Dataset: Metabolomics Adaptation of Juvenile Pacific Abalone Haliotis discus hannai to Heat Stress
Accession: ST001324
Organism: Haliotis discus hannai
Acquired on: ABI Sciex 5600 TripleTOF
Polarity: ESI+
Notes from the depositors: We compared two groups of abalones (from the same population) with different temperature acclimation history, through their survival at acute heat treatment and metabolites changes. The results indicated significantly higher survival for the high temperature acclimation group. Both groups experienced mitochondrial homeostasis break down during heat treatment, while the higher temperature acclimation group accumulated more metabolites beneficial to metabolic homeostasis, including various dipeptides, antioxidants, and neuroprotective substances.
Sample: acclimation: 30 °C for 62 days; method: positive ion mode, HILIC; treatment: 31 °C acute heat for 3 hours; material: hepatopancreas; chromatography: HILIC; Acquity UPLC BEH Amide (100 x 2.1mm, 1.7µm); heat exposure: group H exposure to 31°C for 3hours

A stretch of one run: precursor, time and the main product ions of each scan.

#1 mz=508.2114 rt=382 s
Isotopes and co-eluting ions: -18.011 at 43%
mz = [490.185, 461.225, 358.147, 203.071, 299.117, 336.182, 376.173, 411.153, 472.187, 70.068, 89.095, 154.046, 173.070, 181.058, 186.025, 201.104, 202.059, 214.083]
intensity = [100, 70, 52, 35, 35, 35, 35, 35, 35, 17, 17, 17, 17, 17, 17, 17, 17, 17]

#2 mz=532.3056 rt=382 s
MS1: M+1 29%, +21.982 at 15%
mz = [70.070, 227.099, 273.115, 380.154, 515.273, 102.059, 244.134, 260.199, 323.129, 129.065, 255.106, 366.183, 381.155, 424.197, 490.185, 508.324, 514.301, 127.041]
intensity = [100, 87, 87, 87, 87, 69, 69, 69, 69, 52, 52, 52, 52, 52, 52, 52, 52, 35]

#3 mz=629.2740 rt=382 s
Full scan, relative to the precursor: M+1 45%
mz = [408.180, 262.129, 532.305, 204.086, 286.996, 172.099, 381.155, 423.196, 464.175, 514.288, 612.182]
intensity = [100, 30, 11, 9, 9, 6, 6, 6, 6, 6, 6]

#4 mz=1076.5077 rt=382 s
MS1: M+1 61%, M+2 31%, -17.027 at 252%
mz = [1059.465, 455.218, 643.179, 605.255, 253.074, 373.161, 391.165, 497.164, 528.196, 599.265, 607.192, 643.300, 680.312, 816.379, 891.367, 1041.448, 1058.446, 1067.940]
intensity = [100, 44, 15, 10, 5, 5, 5, 5, 5, 5, 5, 5, 5, 5, 5, 5, 5, 5]

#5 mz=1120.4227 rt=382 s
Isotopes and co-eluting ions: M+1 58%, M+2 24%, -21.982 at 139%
mz = [1059.456, 455.221, 1056.243, 1076.411, 1076.521, 949.157, 1041.353, 1060.138, 1076.987, 1108.683, 1116.947, 986.207, 987.465, 995.394, 1003.244, 1012.631, 1046.092, 1047.265]
intensity = [100, 36, 36, 36, 36, 18, 18, 18, 18, 18, 18, 15, 15, 15, 15, 15, 15, 15]

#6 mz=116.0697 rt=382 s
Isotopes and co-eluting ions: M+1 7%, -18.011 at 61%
mz = [70.069, 55.023, 56.054, 81.076, 43.059, 58.035, 41.045, 44.049, 79.065]
intensity = [100, 28, 27, 13, 9, 9, 4, 4, 4]

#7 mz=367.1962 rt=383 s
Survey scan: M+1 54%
mz = [127.090, 155.086, 70.068, 213.117, 223.143, 141.066, 240.170, 84.079, 153.064, 173.089, 193.069, 209.166, 254.146, 270.144, 82.030, 86.036, 100.075, 102.052]
intensity = [100, 64, 62, 29, 29, 17, 17, 11, 11, 11, 11, 11, 11, 11, 6, 6, 6, 6]

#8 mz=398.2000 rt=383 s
mz = [236.153, 106.052, 111.046, 129.057, 87.049, 60.046]
intensity = [100, 35, 16, 12, 7, 4]

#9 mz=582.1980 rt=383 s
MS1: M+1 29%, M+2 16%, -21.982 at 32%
mz = [217.118, 130.103, 186.075, 204.086, 467.141, 187.100, 270.063, 366.132, 420.195, 485.195, 564.256, 564.396, 580.375, 110.077, 188.101, 205.117, 206.115, 226.180]
intensity = [100, 28, 28, 28, 28, 19, 19, 19, 19, 19, 19, 19, 19, 9, 9, 9, 9, 9]

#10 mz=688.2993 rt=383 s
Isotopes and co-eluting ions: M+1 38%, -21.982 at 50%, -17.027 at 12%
mz = [688.289, 582.191, 204.086, 420.201, 670.150, 147.055, 343.016, 359.054, 431.078, 432.074, 436.123, 463.161, 503.315, 543.206, 564.176, 567.304, 591.276, 606.262]
intensity = [100, 36, 4, 4, 4, 2, 2, 2, 2, 2, 2, 2, 2, 2, 2, 2, 2, 2]

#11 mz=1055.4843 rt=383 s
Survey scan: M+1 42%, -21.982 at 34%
mz = [1055.472, 688.282, 375.151, 423.176, 503.296, 633.257, 670.299, 686.163, 688.031, 688.698, 731.537, 868.346, 959.385, 1052.210, 1053.482, 688.953, 689.067, 689.717]
intensity = [100, 24, 2, 2, 2, 2, 2, 2, 2, 2, 2, 2, 2, 2, 2, 2, 2, 2]

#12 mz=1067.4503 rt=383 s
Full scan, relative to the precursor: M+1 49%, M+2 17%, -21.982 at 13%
mz = [1067.430]
intensity = [100]

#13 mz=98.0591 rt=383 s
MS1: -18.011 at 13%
mz = [54.038, 42.038, 40.024, 81.049, 55.022, 57.053, 43.028, 56.053, 58.053, 59.066, 53.018, 58.931, 70.075]
intensity = [100, 82, 69, 39, 20, 20, 10, 10, 10, 10, 8, 8, 8]

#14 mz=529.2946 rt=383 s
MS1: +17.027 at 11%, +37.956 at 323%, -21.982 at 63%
mz = [286.991, 420.146, 315.201, 70.065, 218.154, 294.146, 375.135, 416.243, 484.351, 511.275, 512.238, 74.067, 104.110, 108.047, 169.097, 174.083, 175.115, 177.092]
intensity = [100, 66, 52, 16, 16, 16, 16, 16, 16, 16, 16, 8, 8, 8, 8, 8, 8, 8]

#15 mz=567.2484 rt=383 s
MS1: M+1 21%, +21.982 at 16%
mz = [373.167, 391.168, 421.192, 355.148, 567.254, 221.112, 529.295, 181.051, 203.098, 286.987, 134.078, 180.071, 196.098, 218.123, 240.096, 245.090, 315.201, 325.044]
intensity = [100, 49, 45, 36, 30, 19, 19, 14, 14, 14, 9, 9, 9, 9, 9, 9, 9, 9]

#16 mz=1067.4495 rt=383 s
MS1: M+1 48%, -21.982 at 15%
mz = [1067.426]
intensity = [100]

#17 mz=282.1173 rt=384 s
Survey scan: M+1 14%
mz = [74.063, 144.064, 116.071, 134.080, 130.049, 103.042, 190.074, 57.038, 98.064, 102.059, 56.052, 162.077, 266.021]
intensity = [100, 59, 50, 48, 35, 19, 11, 9, 9, 9, 7, 7, 5]

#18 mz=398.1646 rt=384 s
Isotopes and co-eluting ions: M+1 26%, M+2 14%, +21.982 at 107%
mz = [236.149, 106.054, 111.047, 87.044, 129.057, 75.047, 148.060, 234.093, 60.046, 69.039, 70.067, 97.029, 115.038, 117.092, 138.058, 200.085, 205.035, 216.094]
intensity = [100, 40, 16, 15, 12, 7, 7, 7, 4, 4, 4, 4, 4, 4, 4, 4, 4, 4]

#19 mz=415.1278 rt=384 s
mz = [369.087, 397.124, 239.106, 160.993, 236.149, 299.120, 97.031, 103.042, 165.104, 195.115, 227.135]
intensity = [100, 24, 17, 14, 14, 14, 10, 10, 10, 10, 10]

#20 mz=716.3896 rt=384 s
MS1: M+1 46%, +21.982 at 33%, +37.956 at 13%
mz = [716.387, 611.341, 512.273, 373.148, 189.124, 391.168, 498.305, 624.251, 714.169, 59.052, 129.105, 212.099, 295.099, 313.191, 384.206, 399.216, 403.100, 471.134]
intensity = [100, 10, 8, 6, 4, 4, 4, 4, 4, 2, 2, 2, 2, 2, 2, 2, 2, 2]

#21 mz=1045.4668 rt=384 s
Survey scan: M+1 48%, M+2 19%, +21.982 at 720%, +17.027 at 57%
mz = [1045.452, 455.218, 802.335, 1028.429, 1027.451, 666.307, 512.238, 716.383, 745.311, 723.335, 877.401, 591.249, 1010.423, 438.188, 477.212, 634.294, 648.300, 649.281]
intensity = [100, 10, 9, 9, 8, 6, 3, 2, 2, 2, 2, 1, 1, 1, 1, 1, 1, 1]

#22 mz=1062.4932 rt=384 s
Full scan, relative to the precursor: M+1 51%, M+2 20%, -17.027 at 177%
mz = [1045.452, 1028.433, 666.314, 455.224, 802.327, 1027.446]
intensity = [100, 7, 5, 5, 5, 4]

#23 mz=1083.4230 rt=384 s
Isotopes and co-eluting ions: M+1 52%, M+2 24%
mz = [1045.448, 1062.505, 1080.052, 666.307, 1028.447]
intensity = [100, 7, 7, 5, 5]

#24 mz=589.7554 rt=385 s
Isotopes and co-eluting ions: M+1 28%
mz = [70.065, 380.160, 534.214, 328.165, 572.198, 111.045, 116.071, 128.039, 145.048, 184.079, 202.060, 244.126, 270.077, 278.056, 284.123, 302.139, 323.129, 327.168]
intensity = [100, 100, 100, 67, 67, 33, 33, 33, 33, 33, 33, 33, 33, 33, 33, 33, 33, 33]

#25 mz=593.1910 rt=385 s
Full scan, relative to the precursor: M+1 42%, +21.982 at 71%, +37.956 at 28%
mz = [137.046, 133.058, 145.046, 315.199, 575.164]
intensity = [100, 5, 5, 5, 5]

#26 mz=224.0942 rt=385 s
mz = [126.036, 147.074, 55.056, 65.045, 98.007, 114.095, 133.018, 149.050, 151.026, 208.032, 58.067, 59.056, 60.079, 69.033, 70.064, 84.048, 85.030, 87.044]
intensity = [100, 100, 67, 67, 67, 67, 67, 67, 67, 67, 33, 33, 33, 33, 33, 33, 33, 33]

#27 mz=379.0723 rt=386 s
mz = [127.038, 202.071, 72.083, 102.059, 116.074, 147.007, 151.047, 183.079, 200.045, 361.196, 70.068, 74.064, 84.089, 85.019, 88.041, 109.082, 112.076, 126.091]
intensity = [100, 100, 67, 67, 67, 67, 67, 67, 67, 67, 33, 33, 33, 33, 33, 33, 33, 33]

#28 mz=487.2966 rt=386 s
mz = [186.088, 469.309, 198.145, 203.152, 257.166, 288.157, 338.225, 423.236, 441.206, 442.313, 470.265, 207.117, 209.128, 210.157, 211.099, 215.116, 228.154, 229.100]
intensity = [100, 100, 67, 67, 67, 67, 67, 67, 67, 67, 67, 33, 33, 33, 33, 33, 33, 33]

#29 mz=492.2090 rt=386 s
mz = [118.089, 375.124, 139.088, 487.293, 201.128, 241.070, 110.060, 58.070, 70.072, 112.091, 124.081, 125.064, 126.058, 138.051, 141.106, 163.064, 199.049, 202.065]
intensity = [100, 47, 24, 24, 18, 18, 12, 6, 6, 6, 6, 6, 6, 6, 6, 6, 6, 6]

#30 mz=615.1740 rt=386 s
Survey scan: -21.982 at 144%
mz = [615.173, 492.204, 168.066, 204.084, 375.141, 479.135, 597.289, 85.031, 104.068, 118.089, 131.091, 167.083, 232.126, 241.068, 319.065, 339.094, 360.051, 363.124]
intensity = [100, 39, 13, 13, 13, 13, 13, 6, 6, 6, 6, 6, 6, 6, 6, 6, 6, 6]

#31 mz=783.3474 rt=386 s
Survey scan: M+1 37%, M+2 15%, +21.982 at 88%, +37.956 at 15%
mz = [419.164, 783.346, 624.247, 606.244, 552.263, 160.099, 232.079, 347.177, 170.085, 188.095, 393.180, 401.150, 578.228, 152.066, 214.068, 391.176, 615.162, 110.062]
intensity = [100, 78, 45, 38, 37, 35, 20, 20, 16, 16, 16, 16, 16, 12, 12, 12, 12, 8]

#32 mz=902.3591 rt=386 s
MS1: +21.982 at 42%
mz = [551.191, 756.292, 419.167, 697.255, 783.350, 170.083, 188.099, 364.126, 569.200, 624.233, 510.154, 533.204, 552.270, 578.258, 742.383, 152.070, 191.092, 214.072]
intensity = [100, 57, 48, 34, 34, 26, 26, 26, 26, 26, 17, 17, 17, 17, 17, 9, 9, 9]

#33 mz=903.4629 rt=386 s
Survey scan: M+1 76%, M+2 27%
mz = [903.470, 551.207, 552.211, 188.091, 364.121, 569.214, 756.296, 757.309, 334.149, 871.193, 189.100, 310.179, 346.115, 448.176, 510.160, 511.189, 533.198, 534.181]
intensity = [100, 15, 15, 11, 11, 11, 11, 11, 7, 7, 4, 4, 4, 4, 4, 4, 4, 4]

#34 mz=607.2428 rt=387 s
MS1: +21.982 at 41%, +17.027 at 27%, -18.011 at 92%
mz = [589.221, 571.214, 241.118, 334.159, 385.130, 395.214, 413.152, 456.151, 557.205, 181.103, 186.090, 204.090, 212.074, 217.076, 221.093, 278.101, 285.142, 327.168]
intensity = [100, 36, 12, 8, 8, 8, 8, 8, 8, 4, 4, 4, 4, 4, 4, 4, 4, 4]

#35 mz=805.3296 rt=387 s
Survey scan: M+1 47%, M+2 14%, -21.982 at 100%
mz = [805.331, 574.247, 589.234, 607.241, 415.172, 571.230, 585.213, 607.424, 646.226, 672.112, 690.359, 787.351, 796.347, 802.820]
intensity = [100, 52, 11, 7, 4, 4, 2, 2, 2, 2, 2, 2, 2, 2]

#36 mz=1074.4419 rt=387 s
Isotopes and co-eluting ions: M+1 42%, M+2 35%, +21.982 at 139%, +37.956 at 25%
mz = [1074.434, 805.323, 574.257, 805.490, 1056.440, 368.146, 484.224, 532.211, 787.327, 891.383, 1025.010, 1071.092, 788.089, 788.274, 796.220, 802.231, 802.705, 804.390]
intensity = [100, 51, 39, 9, 9, 5, 5, 5, 5, 5, 5, 5, 4, 4, 4, 4, 4, 4]

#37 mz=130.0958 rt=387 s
mz = [70.068, 84.048, 41.044]
intensity = [100, 6, 4]

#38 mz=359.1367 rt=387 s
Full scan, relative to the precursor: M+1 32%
mz = [202.068, 141.049, 123.079, 185.041, 98.063, 114.090, 156.062, 122.073, 158.086]
intensity = [100, 11, 10, 7, 6, 6, 5, 4, 4]

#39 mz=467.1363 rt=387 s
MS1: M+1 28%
mz = [467.132, 270.061, 126.024, 432.120, 449.310, 127.036, 168.038, 210.145, 228.167, 252.060, 288.081, 354.227, 355.219, 365.105, 366.167, 405.148, 417.075, 123.071]
intensity = [100, 78, 13, 13, 13, 9, 9, 9, 9, 9, 9, 9, 9, 9, 9, 9, 9, 4]

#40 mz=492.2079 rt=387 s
mz = [492.204, 118.089, 375.124, 467.132, 241.070, 168.064, 201.112, 270.063, 306.131, 312.075, 377.193]
intensity = [100, 87, 59, 17, 14, 7, 7, 7, 7, 7, 7]

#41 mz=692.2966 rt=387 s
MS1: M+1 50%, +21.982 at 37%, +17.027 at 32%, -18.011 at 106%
mz = [229.119, 692.303, 211.110, 446.170, 492.207, 285.161, 375.127, 110.053, 112.091, 118.091, 126.053, 204.090, 241.077, 313.131, 318.124, 385.152, 450.207, 461.147]
intensity = [100, 71, 40, 30, 30, 20, 20, 10, 10, 10, 10, 10, 10, 10, 10, 10, 10, 10]

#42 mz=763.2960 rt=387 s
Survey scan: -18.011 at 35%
mz = [487.188, 211.112, 763.304, 229.117, 259.096, 605.259, 606.283, 503.189, 534.211, 667.301, 692.340, 128.049, 227.103, 244.141, 277.094, 352.151, 356.083, 380.141]
intensity = [100, 80, 80, 60, 60, 60, 60, 40, 40, 40, 40, 20, 20, 20, 20, 20, 20, 20]

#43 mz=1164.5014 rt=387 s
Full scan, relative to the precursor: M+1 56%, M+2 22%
mz = [763.296, 487.194, 763.408, 494.164, 534.237, 649.278, 667.283, 668.311, 763.882, 920.436, 1120.412, 1160.990, 808.684, 822.365, 823.046, 840.383, 904.429, 909.673]
intensity = [100, 67, 67, 33, 33, 33, 33, 33, 33, 33, 33, 33, 29, 29, 29, 29, 29, 29]

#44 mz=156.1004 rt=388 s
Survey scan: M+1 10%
mz = [110.075, 83.064, 93.048, 82.056, 70.069, 56.054, 68.053, 81.049, 114.062, 138.073, 86.067, 69.063, 95.065, 111.059]
intensity = [100, 68, 34, 26, 15, 11, 11, 10, 8, 8, 6, 5, 5, 5]

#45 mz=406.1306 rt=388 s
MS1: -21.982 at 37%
mz = [406.131, 202.064, 305.082, 245.066, 361.113, 130.092, 203.070, 204.066, 274.089, 281.151, 388.192, 46.071, 84.057, 86.095, 112.085, 127.041, 129.016, 142.051]
intensity = [100, 15, 15, 11, 11, 8, 8, 8, 8, 8, 8, 4, 4, 4, 4, 4, 4, 4]

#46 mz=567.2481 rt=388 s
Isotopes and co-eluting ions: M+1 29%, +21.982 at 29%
mz = [421.181, 567.248, 345.119, 221.116, 201.088, 231.095, 350.168, 355.137, 359.145, 436.199, 373.159, 118.995, 134.080, 180.065, 181.051, 203.102, 213.121, 275.128]
intensity = [100, 56, 51, 37, 30, 30, 30, 30, 30, 30, 22, 15, 15, 15, 15, 15, 15, 15]

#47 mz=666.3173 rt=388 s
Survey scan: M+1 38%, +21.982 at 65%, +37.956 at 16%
mz = [204.088, 324.115, 423.196, 512.245, 567.241, 201.080, 350.158, 373.148, 390.160, 421.189, 455.224, 538.265, 605.314, 649.281, 70.067, 186.073, 217.114, 221.074]
intensity = [100, 100, 100, 100, 100, 67, 67, 67, 67, 67, 67, 67, 67, 67, 33, 33, 33, 33]

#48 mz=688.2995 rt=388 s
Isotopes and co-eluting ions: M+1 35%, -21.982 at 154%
mz = [688.293, 666.296, 431.078, 671.249, 199.072, 228.089, 244.110, 343.024, 366.167, 404.201, 405.163, 432.080, 438.144, 455.230, 489.268, 563.198, 567.141, 605.300]
intensity = [100, 17, 2, 2, 1, 1, 1, 1, 1, 1, 1, 1, 1, 1, 1, 1, 1, 1]

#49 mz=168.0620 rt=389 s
mz = [45.038, 89.064, 95.065, 109.031, 150.059, 42.040, 43.020, 57.075, 69.076, 70.070, 71.076, 80.054, 81.052, 85.066, 92.053, 94.033, 96.046, 97.074]
intensity = [100, 50, 50, 50, 50, 43, 43, 43, 43, 43, 43, 43, 43, 43, 43, 43, 43, 43]

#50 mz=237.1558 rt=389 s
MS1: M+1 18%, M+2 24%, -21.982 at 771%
mz = [59.052, 70.069, 73.032, 125.073, 89.068, 94.069, 98.979, 123.085, 124.117, 136.074, 147.063, 193.139, 218.992, 55.060, 56.967, 58.065, 62.991, 72.085]
intensity = [100, 100, 100, 100, 50, 50, 50, 50, 50, 50, 50, 50, 50, 43, 43, 43, 43, 43]

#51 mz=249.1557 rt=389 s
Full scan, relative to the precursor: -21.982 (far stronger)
mz = [84.048, 249.160, 56.053, 59.052, 69.073, 128.076, 130.050, 204.118, 58.071, 74.066, 87.047, 100.082, 102.063, 127.033, 132.052, 148.057, 150.083, 175.088]
intensity = [100, 100, 67, 67, 67, 67, 67, 67, 33, 33, 33, 33, 33, 33, 33, 33, 33, 33]

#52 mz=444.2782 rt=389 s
mz = [444.272, 199.110, 72.083, 147.116, 343.232, 156.060, 171.114, 70.070, 130.084, 138.056, 139.034, 142.032, 153.028, 172.055, 200.047, 210.151, 236.091, 246.187]
intensity = [100, 54, 43, 43, 43, 32, 32, 22, 22, 22, 22, 22, 22, 22, 22, 22, 22, 22]

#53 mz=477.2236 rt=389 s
mz = [202.066, 129.102, 424.217, 144.106, 161.132, 185.125, 279.116, 372.142, 418.152, 444.201, 459.238, 60.087, 84.086, 101.075, 113.074, 131.060, 137.059, 138.043]
intensity = [100, 75, 75, 50, 50, 50, 50, 50, 50, 50, 50, 25, 25, 25, 25, 25, 25, 25]

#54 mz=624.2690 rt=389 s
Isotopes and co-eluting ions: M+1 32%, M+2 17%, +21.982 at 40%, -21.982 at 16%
mz = [373.154, 391.160, 493.243, 234.106, 355.145, 134.078, 196.098, 221.087, 240.076, 217.083, 311.153, 349.167, 369.114, 411.179, 588.253, 606.269]
intensity = [100, 61, 38, 17, 14, 10, 10, 10, 10, 7, 7, 7, 7, 7, 7, 7]

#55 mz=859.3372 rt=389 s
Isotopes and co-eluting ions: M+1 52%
mz = [859.334, 606.276, 605.262, 373.159, 588.256, 234.113, 355.132, 369.106, 391.179, 534.220, 624.237, 204.084, 221.080, 240.087, 258.091, 295.109, 380.160, 455.176]
intensity = [100, 20, 16, 12, 12, 8, 8, 8, 8, 8, 8, 4, 4, 4, 4, 4, 4, 4]

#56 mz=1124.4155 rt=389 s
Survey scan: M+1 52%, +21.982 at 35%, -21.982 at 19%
mz = [859.379, 969.194, 605.259, 606.258, 703.249, 850.373, 857.016, 858.391, 859.812, 860.496, 860.801, 867.332, 881.168, 881.381, 891.367, 901.933, 915.136, 924.397]
intensity = [100, 67, 33, 33, 33, 33, 29, 29, 29, 29, 29, 29, 29, 29, 29, 29, 29, 29]

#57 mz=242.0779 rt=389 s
mz = [86.100, 137.005, 184.075, 114.095, 104.110, 125.001, 166.071, 60.088, 96.084, 98.980, 106.992, 198.145, 225.129, 55.062, 56.049, 69.047, 70.070, 71.055]
intensity = [100, 66, 54, 53, 27, 27, 27, 14, 14, 14, 14, 14, 14, 7, 7, 7, 7, 7]

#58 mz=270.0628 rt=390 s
mz = [70.068, 170.154, 110.072, 126.091, 137.044, 138.020, 143.056, 173.091, 45.036, 56.052, 58.068, 85.029, 97.062, 98.074, 101.082, 112.045, 115.089, 121.065]
intensity = [100, 75, 50, 50, 50, 50, 50, 50, 25, 25, 25, 25, 25, 25, 25, 25, 25, 25]

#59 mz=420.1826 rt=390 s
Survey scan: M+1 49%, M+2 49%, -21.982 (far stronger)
mz = [333.112, 420.183, 317.125, 361.102, 402.150, 71.084, 84.083, 97.029, 110.078, 111.046, 115.030, 126.059, 139.000, 141.041, 147.111, 161.068, 185.085, 201.070]
intensity = [100, 46, 20, 12, 8, 4, 4, 4, 4, 4, 4, 4, 4, 4, 4, 4, 4, 4]

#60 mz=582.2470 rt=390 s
mz = [170.083, 378.137, 188.097, 126.056, 130.105, 128.072, 187.107, 205.117, 233.120, 341.129, 359.134, 374.194, 388.108, 406.116, 407.233, 580.392, 110.068, 111.050]
intensity = [100, 93, 22, 16, 16, 11, 11, 11, 11, 11, 11, 11, 11, 11, 11, 11, 5, 5]

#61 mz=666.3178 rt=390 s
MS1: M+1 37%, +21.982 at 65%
mz = [666.310, 652.288, 204.086, 366.185, 423.184, 455.224, 512.231, 648.293, 649.281, 184.077, 244.136, 255.104, 261.091, 310.162, 324.100, 326.139, 345.116, 380.151]
intensity = [100, 13, 5, 3, 3, 3, 3, 3, 3, 2, 2, 2, 2, 2, 2, 2, 2, 2]

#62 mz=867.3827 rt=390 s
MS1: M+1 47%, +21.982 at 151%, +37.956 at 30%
mz = [666.324, 527.224, 534.217, 605.255, 609.254, 659.230, 805.290, 849.348, 168.064, 337.128, 423.207, 455.215, 470.235, 476.189, 512.146, 513.157, 545.202, 591.249]
intensity = [100, 39, 26, 26, 26, 26, 26, 26, 13, 13, 13, 13, 13, 13, 13, 13, 13, 13]

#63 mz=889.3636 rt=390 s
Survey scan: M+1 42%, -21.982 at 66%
mz = [889.354, 867.360, 567.023, 723.346, 871.309, 886.582, 213.113, 472.107, 591.235, 646.241, 666.263, 681.302, 755.249, 809.363, 823.239, 867.120, 871.192, 872.333]
intensity = [100, 8, 2, 2, 2, 2, 1, 1, 1, 1, 1, 1, 1, 1, 1, 1, 1, 1]

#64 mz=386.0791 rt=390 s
mz = [235.030, 386.076, 134.031, 176.020, 175.013, 136.064, 266.087, 88.022, 210.149, 241.153, 254.081, 368.216, 86.101, 98.102, 114.096, 115.095, 119.996, 121.002]
intensity = [100, 91, 73, 62, 35, 28, 28, 21, 21, 21, 21, 21, 14, 14, 14, 14, 14, 14]

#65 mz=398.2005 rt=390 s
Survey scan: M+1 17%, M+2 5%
mz = [236.151, 398.197]
intensity = [100, 9]

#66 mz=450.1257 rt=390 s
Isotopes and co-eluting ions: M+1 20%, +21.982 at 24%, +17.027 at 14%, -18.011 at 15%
mz = [236.147, 270.063, 252.051, 69.038, 97.033, 126.026, 138.021, 202.063, 337.135, 398.197, 432.100]
intensity = [100, 75, 30, 6, 6, 6, 6, 6, 6, 6, 6]

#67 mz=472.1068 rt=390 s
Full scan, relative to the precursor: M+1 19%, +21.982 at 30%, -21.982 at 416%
mz = [226.018, 274.036, 329.080, 228.159, 256.029, 454.307, 455.346, 70.068, 100.081, 114.095, 127.031, 128.071, 148.006, 201.124, 210.155, 268.161, 270.061, 337.208]
intensity = [100, 78, 66, 40, 40, 40, 40, 26, 26, 26, 26, 26, 26, 26, 26, 26, 26, 26]

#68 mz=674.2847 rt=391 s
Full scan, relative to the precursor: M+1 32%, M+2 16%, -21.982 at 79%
mz = [455.230, 204.084, 438.197, 454.280, 455.352, 535.221, 577.248, 605.272, 606.268, 656.278, 663.292, 138.058, 145.047, 203.135, 209.136, 244.136, 288.106, 299.125]
intensity = [100, 67, 67, 67, 67, 67, 67, 67, 67, 67, 67, 33, 33, 33, 33, 33, 33, 33]

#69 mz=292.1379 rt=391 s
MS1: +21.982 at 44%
mz = [113.000, 85.030, 84.086, 100.077, 109.034, 111.047, 112.048, 127.039, 202.065, 256.121]
intensity = [100, 30, 11, 8, 8, 8, 8, 8, 8, 8]

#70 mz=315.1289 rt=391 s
mz = [282.049, 198.149, 100.080, 281.049, 170.156, 210.088, 116.074, 149.062, 266.025, 70.068, 96.087, 97.031, 101.115, 112.079, 114.092, 118.086, 150.071, 158.082]
intensity = [100, 37, 29, 27, 21, 21, 16, 16, 16, 11, 11, 11, 11, 11, 11, 11, 11, 11]

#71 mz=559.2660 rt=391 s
mz = [559.260, 244.213, 541.252, 474.214, 461.140, 484.187, 497.276, 508.226, 111.044, 130.054, 144.051, 155.086, 168.080, 199.070, 202.067, 212.136, 213.089, 258.138]
intensity = [100, 41, 41, 24, 16, 16, 16, 16, 8, 8, 8, 8, 8, 8, 8, 8, 8, 8]

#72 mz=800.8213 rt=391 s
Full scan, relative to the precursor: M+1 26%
mz = [559.270, 70.070, 86.101, 128.034, 204.086, 244.220, 474.192, 479.181, 497.176, 557.576, 783.283, 138.063, 148.064, 541.259, 542.279, 543.265, 550.359, 559.718]
intensity = [100, 67, 33, 33, 33, 33, 33, 33, 33, 33, 33, 29, 29, 29, 29, 29, 29, 29]

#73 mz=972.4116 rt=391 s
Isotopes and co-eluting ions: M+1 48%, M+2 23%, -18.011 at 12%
mz = [972.408, 800.799, 801.292, 800.326, 367.116, 387.173, 484.270, 630.071, 664.776, 792.794, 795.293, 799.777, 800.950, 805.873, 841.385, 927.954, 928.430, 954.359]
intensity = [100, 46, 10, 6, 3, 3, 3, 3, 3, 3, 3, 3, 3, 3, 3, 3, 3, 3]

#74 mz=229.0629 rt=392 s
mz = [100.080, 128.074, 157.048, 85.072, 111.049, 70.071, 184.138, 83.050, 57.075, 58.034, 67.057, 82.071, 84.086, 86.067, 102.096, 113.075, 114.099, 124.070]
intensity = [100, 39, 38, 32, 32, 26, 26, 19, 13, 13, 13, 13, 13, 13, 13, 13, 13, 13]
